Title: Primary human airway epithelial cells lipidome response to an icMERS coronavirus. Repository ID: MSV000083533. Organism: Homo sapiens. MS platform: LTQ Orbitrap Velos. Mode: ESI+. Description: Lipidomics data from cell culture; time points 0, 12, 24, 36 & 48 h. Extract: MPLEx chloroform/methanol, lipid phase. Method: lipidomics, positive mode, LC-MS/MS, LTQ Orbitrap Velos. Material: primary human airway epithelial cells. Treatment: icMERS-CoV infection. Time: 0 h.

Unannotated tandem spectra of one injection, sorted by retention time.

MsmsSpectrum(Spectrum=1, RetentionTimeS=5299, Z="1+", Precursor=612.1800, msms=[(357.067, 1.00), (355.069, 0.62), (356.070, 0.39), (221.084, 0.25), (149.045, 0.24), (285.009, 0.24), (287.006, 0.22), (239.094, 0.19), (299.061, 0.18), (301.059, 0.18), (402.981, 0.13), (417.034, 0.13), (420.992, 0.10), (223.080, 0.10), (281.051, 0.10), (241.091, 0.09), (286.009, 0.08), (300.063, 0.08)])

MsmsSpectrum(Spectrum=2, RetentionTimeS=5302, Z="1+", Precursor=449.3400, msms=[(431.342, 1.00), (291.243, 0.68), (290.125, 0.62), (389.299, 0.61), (142.172, 0.52), (289.124, 0.46), (141.098, 0.33), (391.328, 0.24), (432.454, 0.23), (308.222, 0.15), (331.906, 0.15), (307.260, 0.15), (309.244, 0.15), (433.178, 0.14), (413.450, 0.13), (419.079, 0.11), (349.320, 0.11), (239.180, 0.11)])

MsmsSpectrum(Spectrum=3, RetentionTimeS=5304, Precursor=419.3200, msms=[(360.838, 1.00), (149.023, 0.18), (117.070, 0.12), (359.842, 0.05), (378.851, 0.03), (377.839, 0.02), (335.828, 0.02)])

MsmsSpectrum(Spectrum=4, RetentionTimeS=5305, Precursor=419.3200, msms=[(275.085, 1.00), (127.074, 0.58), (401.399, 0.45), (293.145, 0.38), (149.008, 0.25), (359.192, 0.19), (85.086, 0.17), (297.221, 0.14), (402.372, 0.14), (361.153, 0.11), (221.126, 0.11), (383.444, 0.09), (289.229, 0.08), (334.099, 0.08), (376.428, 0.07), (117.056, 0.06), (392.317, 0.06), (345.262, 0.06)])

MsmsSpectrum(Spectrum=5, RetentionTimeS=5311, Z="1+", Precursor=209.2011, msms=[(191.071, 1.00), (148.973, 0.82), (167.060, 0.50), (182.213, 0.18), (189.938, 0.08), (166.142, 0.07), (100.117, 0.05), (149.814, 0.04), (163.162, 0.04), (135.119, 0.04), (125.112, 0.04), (153.177, 0.04), (165.210, 0.03), (173.200, 0.03), (192.206, 0.03)])

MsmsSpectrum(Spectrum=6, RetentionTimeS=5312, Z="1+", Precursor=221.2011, msms=[(203.169, 1.00), (179.090, 0.24), (118.140, 0.24), (165.130, 0.21), (161.040, 0.17), (151.025, 0.16), (185.158, 0.11), (125.126, 0.11), (177.147, 0.08), (204.103, 0.07), (193.225, 0.07), (117.103, 0.05), (133.109, 0.04), (163.104, 0.04), (157.041, 0.03), (123.134, 0.03), (185.778, 0.03), (178.155, 0.03)])

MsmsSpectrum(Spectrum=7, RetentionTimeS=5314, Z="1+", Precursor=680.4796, msms=[(662.687, 1.00), (663.616, 0.56), (620.483, 0.38), (621.382, 0.20), (595.307, 0.20), (624.543, 0.16), (645.638, 0.15), (592.469, 0.12), (618.068, 0.12), (637.366, 0.10), (593.641, 0.10), (644.592, 0.10), (634.349, 0.08), (626.371, 0.07), (536.487, 0.07), (476.473, 0.06), (603.692, 0.06), (596.116, 0.06)])

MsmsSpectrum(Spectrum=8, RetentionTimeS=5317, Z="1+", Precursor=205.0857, msms=[(149.107, 1.00), (188.064, 0.18), (164.038, 0.15), (145.186, 0.09), (194.883, 0.09), (163.180, 0.08), (173.038, 0.08), (123.145, 0.05), (169.067, 0.04), (121.051, 0.04), (112.981, 0.03), (177.171, 0.03), (146.894, 0.03), (109.134, 0.03), (111.056, 0.03)])

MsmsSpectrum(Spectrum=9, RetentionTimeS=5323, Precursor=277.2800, msms=[(146.161, 1.00), (132.158, 0.33), (259.200, 0.11), (260.222, 0.02), (193.079, 0.02)])

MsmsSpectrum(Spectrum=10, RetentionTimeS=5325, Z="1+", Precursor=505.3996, msms=[(487.442, 1.00), (445.254, 0.40), (488.391, 0.21), (497.018, 0.21), (447.325, 0.17), (446.437, 0.17), (283.088, 0.14), (461.482, 0.11), (489.327, 0.08), (429.420, 0.08), (405.442, 0.08), (458.973, 0.08), (431.377, 0.07), (363.370, 0.07), (419.122, 0.07), (403.180, 0.06), (401.253, 0.06), (420.246, 0.06)])

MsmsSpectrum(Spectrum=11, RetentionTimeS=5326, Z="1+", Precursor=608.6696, msms=[(590.747, 1.00), (591.742, 0.66), (352.436, 0.23), (552.385, 0.20), (296.318, 0.17), (297.289, 0.05), (551.373, 0.04), (548.568, 0.03)])

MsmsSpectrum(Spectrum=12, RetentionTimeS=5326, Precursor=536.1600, msms=[(299.061, 1.00), (281.051, 0.52), (476.870, 0.52), (415.036, 0.49), (149.045, 0.40), (417.857, 0.25), (359.028, 0.16), (344.976, 0.14), (167.055, 0.14), (223.063, 0.09), (320.919, 0.09), (221.084, 0.08), (503.107, 0.07), (341.017, 0.07), (451.862, 0.07), (239.095, 0.06), (434.860, 0.05), (358.844, 0.05)])

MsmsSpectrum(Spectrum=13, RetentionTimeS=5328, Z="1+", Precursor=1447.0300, msms=[(872.649, 1.00), (871.635, 0.83), (854.544, 0.43), (853.550, 0.35), (881.653, 0.22), (1428.648, 0.20), (1429.690, 0.19), (1192.957, 0.19), (1361.962, 0.15), (575.675, 0.15), (1396.548, 0.13), (1163.837, 0.12), (1387.368, 0.11), (882.588, 0.10), (843.629, 0.09), (855.480, 0.09), (1373.147, 0.09), (813.910, 0.08)])

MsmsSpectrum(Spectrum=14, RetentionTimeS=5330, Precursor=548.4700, msms=[(530.477, 1.00), (531.403, 0.91), (475.414, 0.66), (488.400, 0.40), (489.446, 0.25), (512.424, 0.18), (463.503, 0.14), (504.400, 0.13), (532.073, 0.13), (490.492, 0.12), (474.519, 0.11), (417.442, 0.10), (503.521, 0.10), (461.365, 0.09), (445.064, 0.09), (491.739, 0.08), (486.475, 0.07), (360.990, 0.07)])

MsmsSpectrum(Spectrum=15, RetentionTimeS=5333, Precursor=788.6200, msms=[(184.029, 1.00), (603.565, 0.33), (771.631, 0.08), (770.763, 0.08), (730.612, 0.04), (728.862, 0.03), (185.085, 0.03), (506.370, 0.03), (728.067, 0.02), (769.964, 0.02)])

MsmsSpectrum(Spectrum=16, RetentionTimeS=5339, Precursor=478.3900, msms=[(419.852, 1.00), (322.914, 0.35), (360.838, 0.32), (418.854, 0.13), (304.904, 0.12), (263.901, 0.04), (437.863, 0.03), (167.993, 0.03), (436.858, 0.03), (359.844, 0.02)])

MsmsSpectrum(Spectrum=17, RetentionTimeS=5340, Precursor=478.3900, msms=[(460.272, 1.00), (461.330, 0.37), (420.139, 0.26), (418.002, 0.24), (419.024, 0.23), (435.388, 0.14), (393.246, 0.13), (437.226, 0.10), (421.374, 0.10), (433.469, 0.09), (360.949, 0.09), (447.539, 0.09), (436.279, 0.07), (385.895, 0.06), (378.055, 0.06), (405.242, 0.06), (434.321, 0.06), (291.173, 0.06)])

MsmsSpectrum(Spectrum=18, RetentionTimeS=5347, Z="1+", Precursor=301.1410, msms=[(283.126, 1.00), (241.164, 0.64), (240.236, 0.47), (257.231, 0.40), (245.145, 0.32), (239.147, 0.17), (226.154, 0.17), (227.219, 0.15), (242.108, 0.12), (166.171, 0.11), (145.050, 0.11), (119.094, 0.11), (213.126, 0.11), (205.250, 0.10), (138.026, 0.09), (195.244, 0.09), (259.258, 0.08), (214.162, 0.08)])

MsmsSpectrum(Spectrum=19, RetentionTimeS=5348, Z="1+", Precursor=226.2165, msms=[(167.153, 1.00), (166.030, 0.59), (86.095, 0.27), (100.116, 0.18), (208.130, 0.17), (150.118, 0.14), (184.082, 0.08), (209.205, 0.08), (168.149, 0.03), (72.098, 0.03), (122.119, 0.03), (182.085, 0.02), (185.003, 0.02), (128.110, 0.02)])

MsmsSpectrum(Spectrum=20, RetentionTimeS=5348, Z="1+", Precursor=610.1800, msms=[(355.069, 1.00), (285.009, 0.26), (221.084, 0.23), (299.061, 0.19), (149.045, 0.17), (239.095, 0.16), (281.051, 0.11), (400.984, 0.10), (415.036, 0.09), (418.994, 0.07), (591.663, 0.07), (167.055, 0.05), (297.334, 0.05), (353.397, 0.05), (344.976, 0.05), (296.330, 0.04), (266.998, 0.03), (352.393, 0.03)])

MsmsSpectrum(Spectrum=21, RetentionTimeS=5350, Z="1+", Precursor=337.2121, msms=[(319.296, 1.00), (277.143, 0.27), (295.279, 0.11), (301.223, 0.11), (320.229, 0.10), (291.183, 0.09), (238.289, 0.09), (179.015, 0.08), (294.152, 0.07), (310.179, 0.06), (235.255, 0.06), (263.317, 0.06), (252.974, 0.06), (302.328, 0.06), (237.270, 0.05), (249.299, 0.05), (275.259, 0.05), (296.210, 0.05)])

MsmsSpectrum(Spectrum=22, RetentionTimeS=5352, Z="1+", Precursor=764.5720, msms=[(746.951, 1.00), (704.547, 0.61), (721.676, 0.53), (679.451, 0.49), (747.791, 0.36), (705.576, 0.34), (746.216, 0.26), (623.668, 0.26), (184.103, 0.24), (728.626, 0.20), (729.858, 0.18), (579.627, 0.17), (625.601, 0.15), (748.706, 0.14), (703.475, 0.14), (640.775, 0.13), (678.477, 0.13), (493.382, 0.13)])

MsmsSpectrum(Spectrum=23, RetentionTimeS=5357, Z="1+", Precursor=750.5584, msms=[(707.694, 1.00), (626.709, 0.29), (732.622, 0.23), (733.552, 0.12), (690.518, 0.12), (390.350, 0.12), (665.395, 0.09), (609.703, 0.07), (691.614, 0.06), (656.559, 0.05), (663.629, 0.05), (412.310, 0.05), (627.650, 0.05), (704.400, 0.05), (662.683, 0.05), (387.219, 0.05), (648.400, 0.04), (361.312, 0.04)])

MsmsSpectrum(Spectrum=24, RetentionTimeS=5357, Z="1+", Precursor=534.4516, msms=[(474.871, 1.00), (492.882, 0.41), (415.860, 0.36), (475.872, 0.22), (288.908, 0.20), (347.922, 0.17), (433.868, 0.17), (322.914, 0.15), (300.910, 0.13), (493.881, 0.10), (306.918, 0.09), (318.918, 0.07), (416.858, 0.07), (434.871, 0.07), (360.841, 0.07), (239.146, 0.06), (317.913, 0.06), (320.918, 0.05)])

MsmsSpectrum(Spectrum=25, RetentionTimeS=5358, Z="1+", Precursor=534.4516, msms=[(516.473, 1.00), (517.417, 0.68), (475.034, 0.47), (474.248, 0.47), (476.196, 0.34), (415.990, 0.26), (499.470, 0.19), (433.848, 0.12), (498.471, 0.11), (526.202, 0.10), (385.181, 0.09), (416.979, 0.07), (490.315, 0.07), (492.396, 0.07), (447.190, 0.07), (471.309, 0.07), (463.365, 0.07), (493.018, 0.06)])

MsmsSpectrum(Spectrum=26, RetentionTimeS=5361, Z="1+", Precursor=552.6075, msms=[(534.662, 1.00), (535.659, 0.57), (296.307, 0.56), (496.350, 0.13), (492.370, 0.07), (313.156, 0.05), (419.906, 0.05), (493.155, 0.04)])

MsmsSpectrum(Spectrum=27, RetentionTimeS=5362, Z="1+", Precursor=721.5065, msms=[(595.413, 1.00), (702.965, 1.00), (703.694, 0.75), (597.638, 0.70), (661.147, 0.68), (183.999, 0.66), (662.095, 0.58), (704.610, 0.52), (580.605, 0.45), (636.415, 0.42), (663.574, 0.42), (686.885, 0.25), (693.774, 0.19), (602.966, 0.17), (659.838, 0.16), (557.515, 0.16), (576.176, 0.15), (312.896, 0.14)])

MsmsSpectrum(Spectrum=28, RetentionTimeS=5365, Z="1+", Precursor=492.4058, msms=[(447.384, 1.00), (474.335, 0.69), (475.309, 0.36), (432.190, 0.30), (433.275, 0.18), (434.324, 0.17), (446.519, 0.15), (448.339, 0.12), (450.270, 0.10), (408.254, 0.09), (457.367, 0.09), (418.365, 0.08), (483.201, 0.08), (456.359, 0.07), (484.019, 0.07), (390.204, 0.06), (428.833, 0.06), (429.942, 0.06)])

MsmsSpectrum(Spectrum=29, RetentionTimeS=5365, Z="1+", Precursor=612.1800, msms=[(357.067, 1.00), (355.069, 0.65), (356.070, 0.38), (221.084, 0.29), (285.009, 0.24), (149.045, 0.22), (239.094, 0.21), (299.061, 0.20), (287.006, 0.19), (301.058, 0.18), (417.034, 0.13), (286.010, 0.11), (223.080, 0.11), (402.982, 0.10), (281.051, 0.10), (283.049, 0.08), (241.090, 0.08), (420.994, 0.08)])

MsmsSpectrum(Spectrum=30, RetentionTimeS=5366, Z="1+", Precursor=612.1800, msms=[(357.073, 1.00), (355.074, 0.59), (356.084, 0.36), (594.480, 0.12), (595.468, 0.09), (579.251, 0.09), (283.184, 0.07), (373.093, 0.07), (593.587, 0.07), (371.092, 0.05), (552.079, 0.04), (527.322, 0.04), (281.025, 0.04), (221.110, 0.03), (566.184, 0.03), (222.996, 0.03), (357.921, 0.03), (372.139, 0.03)])
